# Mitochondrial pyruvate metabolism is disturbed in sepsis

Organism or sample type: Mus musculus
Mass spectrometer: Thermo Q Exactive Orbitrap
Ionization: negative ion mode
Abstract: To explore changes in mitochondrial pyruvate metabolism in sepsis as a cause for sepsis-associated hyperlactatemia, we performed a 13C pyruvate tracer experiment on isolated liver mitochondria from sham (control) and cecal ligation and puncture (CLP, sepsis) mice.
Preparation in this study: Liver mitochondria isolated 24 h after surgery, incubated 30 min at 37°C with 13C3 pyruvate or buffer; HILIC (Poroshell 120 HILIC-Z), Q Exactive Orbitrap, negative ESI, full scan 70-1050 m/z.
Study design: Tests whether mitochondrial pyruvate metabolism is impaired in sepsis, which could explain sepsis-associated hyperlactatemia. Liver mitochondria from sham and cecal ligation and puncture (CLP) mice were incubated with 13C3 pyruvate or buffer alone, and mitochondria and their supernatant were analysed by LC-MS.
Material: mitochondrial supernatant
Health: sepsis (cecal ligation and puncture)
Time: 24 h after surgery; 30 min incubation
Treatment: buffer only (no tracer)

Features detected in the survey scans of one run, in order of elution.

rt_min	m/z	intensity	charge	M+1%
9.94	201.957	4.3e5	-	-
9.95	123.028	4.0e5	-	-
9.95	200.903	3.1e5	-	-
9.96	185.043	5.3e6	-	-
9.96	161.894	6.0e5	-	-
9.96	239.871	3.7e5	-	-
9.97	229.069	3.7e5	-	-
9.97	206.967	2.9e5	-	-
9.98	164.002	7.2e5	-	-
9.98	251.014	7.1e5	-	-
10.00	213.038	1.5e6	-	-
10.01	242.872	4.0e5	-	-
10.01	236.870	3.5e5	-	-
10.02	199.058	7.9e5	-	-
10.04	125.024	5.7e5	-	-
10.05	159.894	1.0e6	-	-
10.05	136.040	1.0e6	-	-
10.05	144.967	5.6e5	-	-
10.05	169.051	5.1e5	-	-
10.06	206.906	3.3e5	-	-
10.08	147.030	6.3e5	-	-
10.09	75.009	9.2e6	-	-
10.09	92.034	7.4e5	-	-
10.09	92.975	4.2e5	-	-
10.12	130.051	6.2e5	-	-
10.15	156.895	9.1e5	-	-
10.17	104.043	1.4e6	-	-
10.17	155.035	3.1e5	-	-
10.19	146.966	7.0e5	-	-
10.21	139.038	1.0e6	-	-
10.21	186.046	3.9e5	-	-
10.24	146.966	7.9e5	-	-
10.28	188.017	8.5e5	-	-
10.28	127.015	4.1e5	-	-
10.32	125.024	5.2e5	-	-
10.34	146.966	8.2e5	-	-
10.34	155.035	2.9e5	-	-
10.35	143.991	2.1e6	-	-
10.38	117.056	7.0e6	-	-
10.39	146.966	8.1e5	-	-
10.42	88.004	6.6e5	-	-
10.43	117.056	7.4e6	1	6
10.43	94.981	3.9e6	-	-
10.43	86.061	7.9e5	-	-
10.43	176.909	5.3e5	-	-
10.44	232.118	4.2e5	-	-
10.44	240.124	3.3e5	-	-
10.50	324.176	4.0e5	-	-
10.56	167.032	4.3e5	-	-
10.57	155.002	1.0e7	-	-
10.57	146.966	1.1e6	-	-
10.57	186.150	4.3e5	-	-
10.60	158.893	4.4e5	-	-
10.61	147.030	5.8e5	-	-
10.68	146.966	1.1e6	-	-
10.72	161.914	1.5e6	-	-
10.72	147.030	5.7e5	-	-
10.72	124.984	4.2e5	-	-
10.73	240.123	3.6e5	-	-
10.74	171.986	1.9e6	-	-
10.74	169.050	4.4e5	-	-
10.75	155.002	1.0e7	-	-
10.75	89.013	3.5e5	-	-
10.78	117.056	7.4e6	-	-
10.78	234.134	2.0e6	1	12
10.78	169.050	4.3e5	-	-
10.79	170.015	3.9e5	-	-
10.79	155.035	3.6e5	-	-
10.85	146.966	1.1e6	-	-
10.86	262.129	3.6e5	-	-
10.87	169.012	6.3e6	-	-
10.89	146.966	9.7e5	-	-
10.91	155.002	9.9e6	-	-
10.91	240.124	3.7e5	-	-
10.93	158.893	4.3e5	-	-
10.97	119.035	5.2e6	-	-
10.98	205.071	1.4e6	1	11
10.98	158.893	4.4e5	-	-
10.98	197.006	2.3e6	-	-
11.00	240.123	3.7e5	-	-
11.04	182.996	5.9e5	-	-
11.05	174.908	3.3e5	-	-
11.06	418.225	4.4e5	-	-
11.06	216.160	3.3e5	-	-
11.08	172.061	5.0e5	-	-
11.12	155.002	9.6e6	-	-
11.13	158.893	3.8e5	-	-
11.13	240.124	3.2e5	-	-
11.15	155.035	5.4e5	-	-
11.19	155.002	9.6e6	-	-
11.20	390.230	1.2e6	-	-
11.24	155.002	9.6e6	-	-
11.26	158.893	3.8e5	-	-
11.26	240.123	3.7e5	-	-
11.27	155.035	5.2e5	-	-
11.28	246.134	4.9e5	-	-
11.28	283.263	2.9e5	-	-
11.30	114.020	7.9e5	-	-
11.30	158.893	4.2e5	-	-
11.32	240.123	4.0e5	-	-
11.33	115.040	4.7e6	-	-
11.33	147.030	5.0e5	-	-
11.34	197.093	2.9e5	-	-
11.36	158.893	3.7e5	-	-
11.39	188.093	2.4e6	-	-
11.39	286.089	3.1e5	-	-
11.40	147.030	4.5e5	-	-
11.44	175.025	3.0e5	-	-
11.46	240.123	4.1e5	-	-
11.48	147.030	4.8e5	-	-
11.50	240.123	3.9e5	-	-
11.54	147.030	4.4e5	-	-
11.58	240.048	3.4e5	-	-
11.59	158.046	1.1e6	-	-
11.59	170.910	3.0e5	-	-
11.60	155.002	1.0e7	-	-
11.60	100.934	8.8e6	-	-
11.60	116.921	3.9e6	-	-
11.60	166.087	3.2e6	-	-
11.60	203.056	3.2e6	-	-
11.60	170.082	3.1e6	-	-
11.60	133.051	2.8e6	-	-
11.60	99.926	2.8e6	-	-
11.60	142.051	1.8e6	-	-
11.60	156.067	1.5e6	-	-
11.60	160.061	1.3e6	-	-
11.60	153.019	3.6e5	-	-
11.61	158.893	4.4e5	-	-
11.61	139.040	4.3e5	-	-
11.61	133.924	3.8e5	-	-
11.67	155.002	9.1e6	-	-
11.68	111.045	4.6e5	-	-
11.71	240.124	5.0e5	-	-
11.73	184.061	3.8e6	1	8
11.73	158.893	3.9e5	-	-
11.77	100.934	8.0e6	-	-
11.78	167.091	3.1e5	-	-
11.79	171.086	3.0e5	-	-
11.81	126.056	4.6e5	-	-
11.83	224.092	4.4e5	-	-
11.84	167.020	3.0e5	-	-
11.87	211.022	7.1e5	-	-
11.88	155.002	8.5e6	-	-
11.89	214.071	3.9e5	-	-
11.91	186.002	3.4e5	-	-
11.92	200.165	2.2e6	-	-
11.92	185.045	9.8e5	-	-
11.93	189.040	3.5e5	-	-
11.96	153.056	8.9e5	-	-
12.00	116.035	1.0e6	-	-
12.01	123.045	6.8e5	-	-
12.01	233.102	6.4e5	-	-
12.01	139.004	2.9e5	-	-
12.06	153.056	7.8e5	-	-
12.10	153.056	8.1e5	-	-
12.10	200.056	3.8e5	-	-
12.16	109.066	3.9e5	-	-
12.17	219.143	8.6e5	-	-
12.17	153.056	8.5e5	-	-
12.18	100.934	8.7e6	-	-
12.19	218.103	3.8e6	1	11
12.22	352.156	6.4e6	-	-
12.22	220.082	1.0e6	-	-
12.22	227.041	6.5e5	-	-
12.23	100.934	8.3e6	-	-
12.24	234.098	2.4e6	1	10
12.24	169.050	1.8e6	-	-
12.24	99.045	1.0e6	-	-
12.25	183.027	4.6e6	1	6
12.25	187.061	3.4e6	-	-
12.25	147.066	2.1e6	-	-
12.25	189.077	1.7e6	-	-
12.25	240.124	6.1e5	-	-
12.25	103.029	4.8e5	-	-
12.25	353.156	3.8e5	-	-
12.26	147.030	4.9e5	-	-
12.28	353.160	8.9e5	-	-
12.28	158.893	3.4e5	-	-
12.29	197.012	4.4e5	-	-
12.31	350.162	4.1e5	-	-
12.31	225.038	8.5e5	-	-
12.32	100.934	8.5e6	-	-
12.33	188.064	2.9e5	-	-
12.34	432.241	3.4e5	-	-
12.35	265.030	4.0e5	-	-
12.37	344.169	3.1e5	-	-
12.40	101.026	4.9e5	-	-
12.40	139.040	3.6e5	-	-
12.42	268.095	3.1e5	-	-
12.46	139.040	3.4e5	-	-
12.47	100.934	8.5e6	-	-
12.49	214.071	4.8e5	-	-
12.50	114.092	2.2e6	-	-
12.50	147.030	4.6e5	-	-
12.53	211.058	3.5e5	-	-
12.53	167.035	3.1e5	-	-
12.54	147.030	5.2e5	-	-
12.54	389.243	3.9e5	-	-
12.55	346.054	3.2e5	-	-
12.57	154.015	2.4e6	-	-
